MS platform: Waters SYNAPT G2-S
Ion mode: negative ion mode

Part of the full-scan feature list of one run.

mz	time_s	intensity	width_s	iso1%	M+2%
199.135	217	2.6e2	9	-	-
625.135	218	4.1e3	20	32	12
359.132	218	2.3e3	4	-	-
371.168	218	1.8e3	4	20	-
489.063	218	1.5e3	5	-	-
218.085	218	1.1e3	3	-	-
273.170	218	6.1e2	12	-	-
566.126	218	5.2e2	4	-	-
453.172	218	3.1e2	4	-	-
267.160	218	2.3e2	4	-	-
577.118	218	2.3e2	6	-	-
383.168	219	3.7e3	5	16	-
193.035	219	1.6e3	5	-	-
271.154	219	1.4e3	6	-	-
399.124	219	8.7e2	6	-	-
137.024	219	5.7e2	5	-	-
362.161	219	4.0e2	23	-	-
149.061	219	3.4e2	16	-	-
461.075	219	2.8e2	7	-	-
375.162	219	2.7e2	12	-	-
361.155	219	2.4e2	10	-	-
184.097	220	2.3e3	9	13	-
171.139	220	8.3e2	6	-	-
647.115	220	8.2e2	11	-	-
415.195	220	6.8e2	8	-	-
252.085	220	6.8e2	6	-	-
404.170	220	3.8e2	14	-	-
251.128	220	3.2e2	9	-	-
253.037	220	2.8e2	12	-	-
116.035	222	2.3e3	5	-	-
240.123	222	2.0e3	6	-	-
345.154	222	1.2e3	9	-	-
422.145	222	7.3e2	5	-	-
345.118	222	5.0e2	16	-	-
386.998	222	3.9e2	7	-	-
449.199	222	3.6e2	15	-	-
421.040	222	3.3e2	31	-	-
404.196	222	2.8e2	19	-	-
241.086	223	3.4e3	4	-	-
636.169	223	2.9e3	6	42	-
517.039	223	2.9e3	4	-	-
873.189	223	2.7e3	3	40	-
273.040	223	1.8e3	4	-	-
269.044	223	1.5e3	7	-	-
445.074	223	1.3e3	7	-	-
658.151	223	1.2e3	6	30	-
242.996	223	9.7e2	15	-	-
121.030	223	8.7e2	5	-	-
172.076	223	8.6e2	9	-	-
348.147	223	6.5e2	15	-	-
135.045	223	5.6e2	7	-	-
227.163	223	5.1e2	6	-	-
297.169	223	4.5e2	7	-	-
129.020	223	4.1e2	7	-	-
232.975	223	3.1e2	24	-	-
674.125	223	2.9e2	7	-	-
885.174	223	2.8e2	4	-	-
537.063	224	3.9e3	6	27	-
175.097	224	2.3e3	4	-	-
686.183	224	2.0e3	4	-	-
501.068	224	1.9e3	7	-	-
399.105	224	1.3e3	3	-	-
455.072	224	1.1e3	4	-	-
516.031	224	8.7e2	13	-	-
111.008	224	6.7e2	7	-	-
708.166	224	6.5e2	8	-	-
860.226	224	6.2e2	4	-	-
274.010	224	3.3e2	24	-	-
559.044	224	3.0e2	7	-	-
713.139	224	2.4e2	7	-	-
399.163	225	1.3e3	5	-	-
344.115	225	9.6e2	8	-	-
267.122	225	7.3e2	9	-	-
435.220	225	6.9e2	5	-	-
431.189	225	6.8e2	7	38	-
421.159	225	4.5e2	21	-	-
666.281	225	3.8e2	4	-	-
299.148	225	3.3e2	9	-	-
336.147	226	2.4e3	13	23	-
194.082	226	1.1e3	16	-	-
252.033	226	1.0e3	20	-	-
319.138	226	6.8e2	4	-	-
644.167	226	6.6e2	3	-	-
259.027	226	5.6e2	39	-	-
647.119	226	4.8e2	4	46	-
425.180	226	4.4e2	5	-	-
471.086	226	2.7e2	6	-	-
355.101	227	4.2e3	4	-	-
245.138	227	1.1e3	4	-	-
311.147	227	8.7e2	4	-	-
415.194	227	5.1e2	5	-	-
385.148	227	4.4e2	6	-	-
266.106	227	3.4e2	18	-	-
331.138	227	3.4e2	6	-	-
283.117	227	2.9e2	4	-	-
388.008	227	2.7e2	9	-	-
429.173	227	2.4e2	10	-	-
171.102	228	1.8e3	5	-	-
469.071	228	7.0e2	4	-	-
227.128	228	5.3e2	7	-	-
421.043	228	3.4e2	20	-	-
352.049	228	3.4e2	26	-	-
379.211	229	2.9e3	4	-	-
383.169	229	2.4e3	4	-	-
547.140	229	2.1e3	4	19	-
193.035	229	2.1e3	4	-	-
271.060	229	2.0e3	5	-	-
253.119	229	1.9e3	4	-	-
285.169	229	3.9e2	9	-	-
659.155	229	3.9e2	9	-	-
887.180	229	2.9e2	7	-	-
489.101	229	2.9e2	4	-	-
395.134	229	2.7e2	12	-	-
230.996	229	2.5e2	13	-	-
379.009	229	2.4e2	15	-	-
501.068	230	2.2e3	7	25	-
865.208	230	2.2e3	6	-	-
365.016	230	1.6e3	24	-	-
879.197	230	9.6e2	5	-	-
332.113	230	3.4e2	12	-	-
253.144	230	3.0e2	9	-	-
361.132	230	2.6e2	20	-	-
873.192	231	4.5e3	6	47	19
1055.287	231	4.3e3	5	-	-
517.039	231	3.8e3	6	40	9
242.139	231	3.1e3	7	-	-
836.740	231	2.5e3	4	-	-
399.105	231	2.5e3	5	25	-
355.117	231	2.1e3	5	-	-
636.169	231	1.7e3	5	-	-
888.148	231	1.4e3	6	78	-
686.182	231	9.1e2	5	-	-
121.029	231	8.4e2	6	-	-
135.045	231	8.3e2	6	-	-
119.050	231	8.0e2	5	-	-
418.063	231	5.3e2	5	-	-
103.003	231	4.9e2	7	-	-
147.045	231	3.2e2	7	-	-
246.012	231	2.8e2	9	-	-
537.063	233	3.9e3	8	-	-
807.334	233	1.4e3	7	-	-
191.019	233	9.9e2	8	-	-
243.124	233	8.3e2	9	-	-
417.997	233	6.3e2	6	-	-
539.065	233	4.2e2	6	-	-
363.164	233	4.0e2	11	-	-
229.017	233	3.8e2	45	-	-
157.014	233	3.3e2	6	-	-
232.975	233	3.0e2	15	-	-
270.048	233	2.6e2	10	-	-
245.138	234	2.6e3	6	14	-
455.071	234	1.1e3	9	17	-
257.081	234	8.5e2	5	-	-
405.173	234	8.1e2	6	-	-
553.036	234	7.8e2	5	-	-
346.131	234	6.9e2	10	-	-
531.075	234	5.4e2	7	-	-
507.085	234	4.7e2	7	-	-
349.163	234	3.8e2	20	-	-
487.109	234	3.4e2	6	-	-
309.102	234	2.9e2	7	-	-
895.181	234	2.7e2	11	-	-
387.199	235	4.2e3	4	-	-
186.113	235	3.7e3	4	-	-
256.154	235	3.4e3	5	12	-
447.126	235	3.1e3	4	20	-
801.287	235	2.3e3	6	59	-
455.092	235	1.1e3	4	-	-
823.269	235	8.5e2	7	-	-
587.226	235	6.0e2	4	-	-
273.132	235	3.7e2	7	-	-
323.058	235	3.4e2	18	-	-
204.030	235	2.4e2	16	-	-
691.114	235	2.4e2	24	-	-
193.035	236	3.7e3	4	8	-
187.097	236	1.4e3	4	-	-
451.155	236	1.4e3	4	-	-
287.149	236	1.0e3	8	-	-
268.119	236	3.6e2	9	-	-
375.107	236	3.2e2	5	-	-
131.034	236	2.8e2	5	-	-
285.180	237	3.8e3	4	-	-
399.162	237	1.2e3	4	-	-
403.194	237	1.1e3	6	-	-
322.126	237	1.0e3	5	-	-
197.081	237	8.2e2	4	-	-
449.142	237	5.7e2	4	-	-
160.040	237	5.5e2	16	-	-
325.091	237	4.9e2	4	-	-
374.085	237	4.1e2	5	-	-
429.204	237	3.6e2	14	-	-
406.110	237	3.5e2	4	-	-
347.132	238	1.1e3	5	-	-
191.075	238	8.6e2	4	-	-
491.116	238	5.2e2	4	-	-
323.005	238	3.5e2	6	-	-
275.023	238	3.3e2	12	-	-
252.086	238	3.1e2	7	-	-
366.018	238	2.9e2	31	-	-
282.133	239	2.6e3	5	14	-
251.128	239	2.1e3	5	-	-
174.956	239	1.2e3	8	-	-
199.097	239	1.1e3	5	-	-
329.064	239	9.9e2	6	-	-
229.144	239	4.5e2	4	-	-
387.125	239	4.2e2	4	-	-
299.019	239	2.9e2	4	-	-
526.229	239	2.8e2	8	-	-
325.037	239	2.3e2	8	-	-
503.115	240	4.4e3	4	25	-
591.165	240	2.1e3	4	30	-
253.049	240	1.8e3	4	-	-
411.075	240	1.2e3	5	-	-
418.206	240	1.2e3	8	-	-
547.140	240	9.7e2	3	-	-
457.110	240	9.1e2	4	-	-
493.088	240	8.0e2	4	-	-
349.185	240	6.9e2	8	-	-
247.154	240	6.0e2	12	-	-
315.190	240	5.7e2	6	-	-
577.114	240	2.7e2	21	-	-
167.107	240	2.6e2	15	-	-
360.145	240	2.6e2	24	-	-
348.146	241	1.6e3	13	27	-
347.169	241	1.5e3	5	-	-
297.097	241	1.0e3	5	-	-
269.138	241	4.7e2	21	-	-
361.147	241	4.4e2	14	-	-
431.098	241	3.8e2	5	-	-
299.056	241	3.1e2	7	-	-
391.194	241	2.8e2	5	-	-
441.173	241	2.6e2	23	-	-
272.150	241	2.4e2	7	-	-
321.009	242	2.5e3	32	19	45
256.154	242	2.3e3	5	-	-
342.237	242	1.4e3	4	-	-
475.085	242	1.3e3	5	-	-
593.181	242	8.6e2	7	41	-
294.136	242	7.7e2	17	-	-
240.123	242	5.5e2	8	-	-
316.121	242	5.5e2	7	-	-
536.173	242	4.5e2	10	-	-
215.128	242	4.3e2	10	-	-
203.082	242	4.0e2	12	-	-
266.139	242	4.0e2	5	-	-
359.168	242	3.9e2	8	-	-
393.062	242	2.6e2	12	-	-
123.045	242	2.4e2	8	-	-
369.025	242	2.4e2	13	-	-
373.148	244	2.6e3	4	-	-
167.071	244	1.9e3	5	-	-
271.049	244	1.4e3	7	15	-
287.185	244	1.2e3	5	-	-
361.184	244	9.4e2	5	-	-
647.113	244	6.3e2	13	40	-
333.152	244	3.3e2	8	-	-
186.122	244	3.2e2	13	-	-
545.093	244	3.1e2	17	-	-
415.156	244	2.5e2	9	-	-
475.160	244	2.5e2	7	-	-
170.082	245	4.0e3	4	-	-
169.086	245	2.8e3	7	-	-
218.085	245	1.7e3	4	-	-
435.128	245	1.6e3	8	21	-
413.147	245	1.5e3	5	-	-
225.053	245	1.4e3	5	-	-
234.077	245	9.4e2	3	-	-
307.045	245	8.2e2	7	-	-
123.081	245	7.7e2	6	-	-
329.026	245	7.6e2	6	-	-
344.993	245	6.9e2	6	-	-
577.149	245	6.7e2	5	-	-
265.002	245	5.1e2	6	-	-
287.022	245	4.7e2	8	-	-
306.136	245	4.6e2	6	-	-
441.144	245	4.3e2	3	-	-
355.046	245	2.5e2	5	-	-
332.018	245	2.3e2	7	-	-
264.123	245	2.3e2	14	-	-
321.153	246	2.4e3	5	17	-
461.105	246	9.7e2	8	32	-
319.138	246	8.8e2	7	-	-
410.125	246	8.7e2	5	32	-
397.183	246	3.7e2	11	-	-
126.092	246	3.4e2	5	-	-
469.189	246	3.2e2	4	-	-
317.193	246	3.2e2	12	-	-
463.172	246	3.1e2	4	-	-
337.975	246	2.7e2	4	-	-
425.086	246	2.5e2	23	-	-
705.229	247	4.0e3	4	-	-
363.103	247	2.9e3	5	14	-
185.118	247	2.6e3	12	-	-
113.024	247	2.6e3	5	-	-
175.024	247	2.5e3	5	-	-
461.070	247	2.4e3	5	-	-
551.205	247	2.1e3	5	23	-
165.091	247	1.3e3	4	-	-
242.139	247	1.3e3	5	-	-
567.172	247	1.2e3	5	29	-
417.209	247	7.8e2	11	-	-
337.036	247	7.5e2	28	-	-
573.186	247	7.0e2	5	-	-
427.193	247	6.0e2	17	-	-
695.169	247	5.9e2	10	-	-
431.192	247	5.2e2	11	-	-
305.111	247	5.1e2	5	-	-
357.071	247	4.9e2	4	-	-
271.114	247	4.6e2	4	-	-
259.155	247	4.0e2	13	-	-
213.113	247	3.2e2	14	-	-
401.178	248	2.7e3	5	16	-
409.108	248	1.7e3	5	19	-
507.142	248	5.6e2	5	-	-
425.177	248	5.5e2	4	-	-
253.017	248	5.2e2	22	-	-
463.120	248	4.0e2	20	-	-
551.264	248	3.7e2	4	-	-
283.152	248	2.9e2	10	-	-
289.002	248	2.5e2	16	-	-
477.099	249	9.3e2	3	-	-
347.133	249	9.2e2	4	-	-
285.167	249	3.7e2	18	-	-
415.192	249	3.5e2	9	-	-
695.159	249	2.7e2	10	-	-
393.069	249	2.4e2	5	-	-
418.204	250	1.8e3	4	-	-
184.097	250	1.0e3	4	-	-
234.973	250	9.6e2	69	-	-
196.097	250	9.4e2	6	-	-
411.076	250	7.1e2	6	-	-
429.209	250	6.2e2	7	-	-
637.134	250	5.7e2	20	32	-
399.162	250	5.6e2	7	-	-
375.161	250	5.1e2	8	-	-
241.107	250	4.4e2	11	-	-
389.142	251	1.9e3	8	-	-
383.168	251	9.7e2	4	22	-
186.113	251	9.5e2	3	-	-
491.078	251	6.2e2	6	-	-
193.035	251	5.8e2	5	-	-
475.082	251	4.3e2	7	-	-
281.137	251	3.1e2	5	-	-
301.001	251	2.9e2	42	-	-
266.102	252	2.8e3	5	23	-
305.123	252	1.5e3	5	-	-
239.128	252	1.3e3	5	-	-
297.096	252	1.1e3	5	-	-
281.102	252	4.8e2	6	-	-
206.028	252	4.1e2	5	-	-
248.988	252	4.0e2	19	-	-
519.144	252	3.6e2	8	42	-
435.221	252	2.8e2	8	-	-
240.123	252	2.7e2	10	-	-
313.165	252	2.7e2	8	-	-
219.138	253	2.3e3	5	-	-
511.117	253	1.5e3	6	-	-
139.076	253	1.4e3	5	-	-
351.016	253	1.2e3	24	20	-
201.128	253	1.1e3	5	-	-
405.210	253	6.6e2	5	-	-
332.116	253	6.4e2	6	-	-
138.068	253	6.3e2	5	-	-
477.135	253	3.8e2	7	-	-
214.108	255	2.2e3	5	-	-
199.097	255	1.0e3	8	-	-
377.179	255	8.4e2	5	-	-
228.123	255	7.2e2	10	-	-
313.093	255	4.1e2	5	-	-
297.171	255	3.7e2	9	-	-
527.085	255	3.6e2	8	-	-
543.045	255	3.3e2	12	-	-
285.132	255	3.0e2	16	-	-
404.173	255	2.8e2	32	-	-
253.144	255	2.8e2	17	-	-
173.082	256	2.0e3	5	-	-
129.092	256	5.5e2	6	-	-
251.128	257	1.3e3	6	-	-
371.168	257	8.7e2	4	-	-
280.071	257	5.9e2	11	-	-
429.175	257	5.8e2	8	-	-
225.113	257	3.2e2	10	-	-
389.142	258	2.7e3	5	17	-
194.082	258	2.2e3	5	-	-
137.024	258	1.7e3	9	10	-
236.083	258	1.3e3	11	-	-
243.123	258	8.7e2	6	-	-
278.102	258	7.8e2	3	-	-
428.189	258	7.5e2	4	-	-
411.124	258	6.3e2	5	-	-
314.058	258	5.9e2	13	-	-
405.174	258	5.8e2	8	-	-
347.169	258	3.4e2	8	-	-
391.193	258	3.2e2	6	-	-
403.188	258	2.5e2	5	-	-
427.156	258	2.5e2	14	-	-
429.169	258	2.4e2	8	-	-
311.054	259	2.1e3	4	28	-
615.060	259	1.7e3	5	23	-
268.036	259	7.8e2	4	-	-
